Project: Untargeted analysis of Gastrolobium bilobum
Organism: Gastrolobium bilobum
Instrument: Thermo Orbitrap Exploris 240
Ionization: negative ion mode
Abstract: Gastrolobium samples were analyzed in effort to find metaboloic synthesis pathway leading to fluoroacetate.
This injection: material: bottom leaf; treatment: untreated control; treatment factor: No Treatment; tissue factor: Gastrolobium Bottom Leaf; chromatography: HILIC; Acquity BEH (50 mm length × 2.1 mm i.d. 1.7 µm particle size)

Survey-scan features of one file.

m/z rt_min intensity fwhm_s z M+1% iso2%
304.065 0.75 4.9e4 3 - - -
133.033 0.75 4.8e4 4 - - -
253.068 0.76 1.0e5 3 - - -
373.012 0.76 5.1e4 3 - - -
309.119 0.76 4.8e4 8 - - -
336.086 0.76 1.2e5 4 - - -
347.118 0.76 6.1e4 4 - - -
406.135 0.76 5.8e4 3 - - -
299.919 0.76 1.0e5 18 - - -
512.204 0.76 1.0e5 8 - - -
177.023 0.76 6.1e4 4 - - -
338.083 0.76 5.5e4 3 - - -
346.114 0.77 3.4e5 4 - - -
180.900 0.77 1.2e5 10 - - -
155.874 0.77 5.8e4 6 - - -
147.066 0.77 5.7e4 6 - - -
93.008 0.77 4.2e5 5 - - -
173.046 0.77 2.0e5 3 - - -
340.089 0.77 6.2e4 7 - - -
119.947 0.77 6.0e4 3 - - -
180.973 0.77 5.5e4 5 - - -
187.861 0.77 4.8e5 14 - - -
236.041 0.77 5.7e4 2 - - -
236.078 0.77 5.2e4 3 - - -
80.002 0.77 4.8e4 2 - - -
197.963 0.78 1.3e5 7 - - -
113.989 0.78 8.3e4 6 - - -
68.014 0.78 5.1e4 6 - - -
296.136 0.78 1.1e5 2 - - -
192.929 0.78 8.4e4 17 - - -
102.949 0.78 8.3e4 12 - - -
224.909 0.78 6.5e4 7 - - -
188.933 0.78 8.3e4 21 - - -
513.208 0.78 5.3e4 4 - - -
213.880 0.79 6.6e4 6 - - -
169.834 0.79 6.4e4 6 - - -
275.071 0.79 5.2e4 3 - - -
214.880 0.79 2.7e5 14 - - -
66.010 0.79 1.0e5 1 - - -
164.836 0.79 6.4e4 9 - - -
387.130 0.79 7.2e4 3 - - -
118.924 0.79 5.4e4 4 - - -
182.897 0.79 4.8e4 9 - - -
299.041 0.79 8.9e4 6 - - -
255.822 0.79 8.0e4 6 - - -
404.120 0.79 6.1e4 4 - - -
327.087 0.80 7.1e4 7 - - -
326.903 0.80 7.0e4 8 - - -
131.035 0.80 4.0e5 2 1 8 -
189.858 0.80 3.1e5 14 - - -
162.839 0.80 1.8e5 13 - - -
216.877 0.80 9.9e4 10 - - -
358.101 0.80 1.7e5 4 - - -
241.899 0.80 8.9e4 6 - - -
257.819 0.80 7.4e4 5 - - -
102.957 0.80 5.4e4 6 - - -
185.022 0.80 2.0e5 2 - - -
263.039 0.80 1.9e5 3 - - -
149.046 0.81 2.8e5 3 - - -
101.024 0.81 2.2e5 3 - - -
348.072 0.81 4.9e4 3 - - -
195.051 0.81 1.2e5 2 - - -
310.116 0.81 7.6e4 4 - - -
187.019 0.81 7.3e4 2 - - -
212.041 0.81 1.5e5 3 - - -
119.035 0.81 1.2e5 2 - - -
227.056 0.81 7.4e4 2 - - -
342.877 0.81 5.5e4 7 - - -
337.070 0.81 2.0e5 3 - - -
426.116 0.81 1.3e5 6 - - -
313.035 0.81 5.2e4 3 - - -
348.102 0.82 1.5e5 4 - - -
357.098 0.82 1.1e5 5 - - -
197.890 0.82 9.7e4 9 - - -
363.081 0.82 6.5e4 3 - - -
89.024 0.82 3.1e5 29 - - -
197.808 0.82 5.2e4 4 - - -
363.120 0.82 8.0e4 6 - - -
339.067 0.82 7.2e4 3 - - -
275.906 0.82 6.6e4 8 - - -
365.092 0.83 9.6e4 3 - - -
452.214 0.83 9.7e4 4 1 25 -
415.086 0.83 8.9e4 3 - - -
352.089 0.84 5.5e4 5 - - -
436.227 0.84 5.0e4 2 - - -
405.130 0.84 4.8e4 3 - - -
388.089 0.85 6.8e4 4 - - -
320.981 0.85 6.0e4 7 - - -
236.976 0.85 4.7e4 2 - - -
279.978 0.85 5.1e4 7 - - -
260.089 0.85 7.0e4 5 - - -
180.053 0.86 2.1e5 7 - - -
233.943 0.86 1.5e5 8 - - -
198.040 0.86 1.3e5 7 - - -
233.972 0.86 5.0e5 7 1 14 -
262.975 0.86 1.3e5 7 - - -
93.008 0.86 4.6e5 3 - - -
249.044 0.86 2.7e5 7 - - -
172.021 0.86 2.3e5 7 - - -
498.024 0.86 1.0e5 6 - - -
